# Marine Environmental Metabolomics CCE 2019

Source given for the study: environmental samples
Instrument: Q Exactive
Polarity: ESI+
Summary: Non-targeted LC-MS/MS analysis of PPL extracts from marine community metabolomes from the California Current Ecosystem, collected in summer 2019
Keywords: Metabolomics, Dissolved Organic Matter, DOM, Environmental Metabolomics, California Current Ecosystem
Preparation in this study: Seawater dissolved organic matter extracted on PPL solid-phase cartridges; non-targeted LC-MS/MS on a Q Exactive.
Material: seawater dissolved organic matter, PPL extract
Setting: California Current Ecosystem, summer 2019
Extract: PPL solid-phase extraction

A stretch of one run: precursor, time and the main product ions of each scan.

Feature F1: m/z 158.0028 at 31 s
+++, 30-100%: [125.0028; 106.9924; 97.0081]
++, 5-30%: [78.9977]
+, 0-5%: [158.0030; 130.0172; 102.0224; 98.0970]

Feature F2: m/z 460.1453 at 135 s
+++, 30-100%: [443.1127; 425.1523; 425.1013; 407.1358; 407.0902; 397.1117; 389.1286; 389.0769; 379.1000; 361.1284; 361.0896; 343.0823; 333.0968; 315.1235; 287.0921; 271.0975]
++, 5-30%: [442.1598; 351.1077; 343.1194; 317.1029; 315.0862; 259.0976]

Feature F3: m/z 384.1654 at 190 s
+++, 30-100%: [384.1627; 367.1414; 367.1030; 366.1196; 349.1296; 349.0917; 331.1180; 321.1349; 303.1235; 285.1123]
++, 5-30%: [366.1557; 348.1085; 331.0818; 321.0977; 320.1152; 313.1072; 303.0868; 275.1283; 257.1174; 243.1022; 241.1221; 215.1067]

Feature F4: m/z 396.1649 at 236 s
+++, 30-100%: [379.1395; 378.1575; 361.1293; 343.1179; 333.1349; 315.1233]
++, 5-30%: [378.1187; 361.1662; 360.1471; 350.1219; 343.1553; 332.1507; 315.1592; 301.1089; 297.1490; 297.1127; 287.1284; 271.1334; 269.1179; 241.1227; 227.1071; 211.1114]

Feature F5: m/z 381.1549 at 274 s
+++, 30-100%: [381.1601; 364.1401; 363.1464; 349.1384; 345.1348; 335.1521; 317.1395; 303.1253; 299.1286; 289.1452; 285.1129; 275.1291; 271.1335; 257.1170; 243.1381; 243.1013; 229.1224; 215.1068; 211.1122; 201.0913; 187.1117; 171.1169]

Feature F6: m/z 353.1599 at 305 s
+++, 30-100%: [353.1632; 336.1481; 335.1504; 317.1390; 307.1555; 289.1439; 289.1082; 275.1286; 271.1332; 261.1132; 257.1169; 247.1331; 243.1380; 233.1170; 229.1222; 229.0866; 215.1066; 201.1277; 187.1119; 173.0962; 159.1170; 145.1014]

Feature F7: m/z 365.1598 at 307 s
+++, 30-100%: [365.1647; 348.1474; 347.1520; 333.1446; 329.1397; 319.1559; 301.1445; 287.1292; 283.1334; 273.1492; 259.1339; 259.1072; 255.1385; 241.1225; 227.1072; 213.1272; 199.1120; 185.0965; 173.0963; 171.1169; 157.1012; 145.1013]

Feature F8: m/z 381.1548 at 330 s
+++, 30-100%: [381.1507; 364.1400; 363.1812; 363.1442; 345.1704; 345.1332; 335.1497; 317.1386; 303.1234; 299.1645; 299.1280; 285.1124; 275.1285; 271.1331; 257.1169; 243.1381; 243.1014; 229.1224; 215.1068; 187.1121; 173.0965; 157.1015]

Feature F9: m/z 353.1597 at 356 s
+++, 30-100%: [353.1573; 336.1505; 335.1492; 318.1409; 317.1389; 307.1546; 289.1439; 275.1284; 271.1332; 257.1172; 247.1331; 243.1380; 233.1172; 229.1223; 215.1068; 201.1275; 201.0915; 187.1119; 173.0961; 159.1168; 157.1013; 145.1012]

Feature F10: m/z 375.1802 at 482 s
+++, 30-100%: [375.1789]
++, 5-30%: [357.2070; 357.1691; 343.1552; 339.1952; 329.1750; 315.1593; 311.1640; 297.1850; 297.1490; 283.1689; 269.1541; 255.1375; 251.1438; 241.1215; 227.1432; 211.1484; 211.1123; 183.1170; 157.1013; 119.0858; 107.0861]

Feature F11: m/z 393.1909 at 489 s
+++, 30-100%: [393.1954; 376.1811; 375.1791; 361.1659; 347.1856; 329.1744; 315.1591; 301.1431; 297.1486; 283.1335; 273.1488; 269.1537; 255.1384; 241.1232; 229.1218; 227.1430; 227.1072; 213.1276; 187.1120; 171.1169; 107.0857]
++, 5-30%: [173.0968]

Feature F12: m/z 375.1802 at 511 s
+++, 30-100%: [375.1790]
++, 5-30%: [357.2054; 357.1709; 343.1545; 329.1754; 315.1606; 311.2007; 311.1641; 297.1484; 269.1543; 255.1384; 251.1435; 241.1221; 237.1281; 209.1331; 199.1120; 197.1329; 195.1173; 183.1178; 145.1018; 133.1017; 107.0861]

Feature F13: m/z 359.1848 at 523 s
+++, 30-100%: [359.1842]
++, 5-30%: [341.2123; 341.1747; 327.1588; 313.1802; 299.1642; 299.1284; 295.1700; 281.1547; 239.1434; 211.1128; 195.1174; 185.1328; 185.0970; 183.1172; 173.1330; 173.0962; 171.1172; 157.1014; 119.0859; 107.0861; 95.0860]

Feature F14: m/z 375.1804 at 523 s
+++, 30-100%: [375.1790; 357.2067]
++, 5-30%: [357.1683; 343.1544; 339.1953; 329.1755; 315.1592; 311.2018; 297.1488; 283.1339; 269.1539; 255.1377; 251.1436; 237.1284; 209.1330; 195.1181; 171.1173; 159.1172; 157.1017; 135.0809; 119.0860; 95.0861]

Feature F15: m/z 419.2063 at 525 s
+++, 30-100%: [401.2346; 401.1942; 387.1794; 341.1743; 295.1692; 211.1122; 183.1171; 171.1173; 165.0915; 159.0810; 157.1013; 147.1172; 145.1015; 133.1015; 121.1016; 121.0652; 119.0861; 109.0652; 107.0861; 105.0705; 95.0863; 93.0704]

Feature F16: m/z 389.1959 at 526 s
+++, 30-100%: [389.1948; 371.1838]
++, 5-30%: [371.2227; 357.1714; 343.1904; 329.1751; 311.1642; 283.1689; 269.1537; 251.1424; 237.1271; 227.1069; 183.1169; 171.1165; 159.1169; 145.1016; 133.1015; 123.0809; 119.0860; 109.0650; 95.0860; 93.0704]

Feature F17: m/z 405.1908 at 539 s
+++, 30-100%: [405.1888; 387.2194]
++, 5-30%: [373.1636; 341.2117; 327.1965; 327.1583; 295.1322; 285.1494; 267.1387; 253.1229; 213.1280; 187.1125; 183.1172; 171.1175; 161.0964; 159.1173; 157.1015; 133.1013; 131.0859; 119.0859; 109.0653; 93.0705]

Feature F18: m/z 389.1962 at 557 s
+++, 30-100%: [389.1950]
++, 5-30%: [371.2226; 371.1834; 357.1706; 311.1646; 293.1535; 283.1694; 269.1538; 255.1375; 223.1486; 183.1178; 173.0963; 171.1173; 161.0961; 157.1014; 133.1015; 121.1016; 119.0859; 109.0652; 107.0861; 105.0701; 93.0704]

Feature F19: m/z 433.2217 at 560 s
+++, 30-100%: [401.1974; 341.1754; 211.1483; 191.1067; 175.1121; 173.0965; 171.1173; 161.0963; 159.1171; 157.1015; 147.1172; 145.1011; 133.1013; 131.0858; 121.1018; 119.0861; 109.1016; 109.0651; 107.0860; 95.0861; 93.0704; 81.0705]

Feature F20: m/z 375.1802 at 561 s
+++, 30-100%: [375.1781]
++, 5-30%: [357.2061; 357.1679; 343.1538; 339.1962; 315.1589; 297.1851; 297.1488; 283.1333; 269.1543; 255.1382; 237.1277; 209.1327; 197.1326; 195.1172; 185.1328; 171.1172; 157.1014; 133.1012; 119.0857; 107.0860; 95.0861]

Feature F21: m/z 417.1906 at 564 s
+++, 30-100%: [399.2183; 385.1638; 339.1964; 285.1501; 209.1329; 187.1125; 173.0966; 171.1170; 161.0966; 147.0806; 145.1018; 133.1016; 123.0809; 121.1013; 119.0862; 109.1021; 109.0654; 107.0862; 95.0862; 93.0705; 85.0654; 81.0706]

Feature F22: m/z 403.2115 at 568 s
+++, 30-100%: [403.2164]
++, 5-30%: [385.2007; 357.2060; 343.1919; 339.1961; 325.1804; 311.1649; 297.1859; 251.1438; 197.1326; 187.1120; 183.1177; 157.1016; 135.0811; 133.1015; 129.0188; 121.1017; 119.0861; 107.0863; 105.0706; 95.0860; 81.0707]

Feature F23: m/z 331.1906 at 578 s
+++, 30-100%: [331.1907; 313.1805; 285.1858; 271.1698; 270.2697; 84.0814; 81.0706]
++, 5-30%: [299.1288; 271.1365; 253.1584; 225.1631; 225.1280; 215.1066; 211.1120; 197.1328; 185.1327; 171.1174; 159.1168; 157.1011; 119.0860; 98.0969; 95.0860]

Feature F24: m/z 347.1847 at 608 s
+++, 30-100%: [347.1834; 329.2113; 315.1591]
++, 5-30%: [315.1956; 287.1647; 269.1542; 255.1747; 255.1386; 227.1437; 217.1224; 185.1329; 171.1169; 157.1015; 145.1015; 133.1013; 121.1016; 119.0860; 109.1017; 107.0860; 105.0704; 95.0860; 81.0706]

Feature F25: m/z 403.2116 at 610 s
+++, 30-100%: [403.2069; 371.2238; 187.1120]
++, 5-30%: [385.2395; 371.1843; 343.1909; 325.1806; 311.1649; 209.1335; 159.1173; 147.1173; 145.1016; 133.1016; 131.0860; 129.0185; 121.1020; 119.0858; 109.1017; 109.0654; 107.0861; 105.0707; 95.0862]

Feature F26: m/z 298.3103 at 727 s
+++, 30-100%: [298.3112]
+, 0-5%: [167.0376]

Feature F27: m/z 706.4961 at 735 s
+++, 30-100%: [607.3915; 551.3295; 495.2661; 439.2038; 383.1408]
++, 5-30%: [663.4551; 327.0776]

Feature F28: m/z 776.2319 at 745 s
+++, 30-100%: [359.0286; 355.0702; 299.0619; 285.0098; 223.0638; 91.0580]
++, 5-30%: [429.0887; 373.0807; 371.1013; 344.9776; 342.9971; 341.0171; 303.0208; 297.0822; 283.0306; 281.0512; 268.9784; 239.0951; 227.0221; 225.0431; 167.0556; 149.0450]
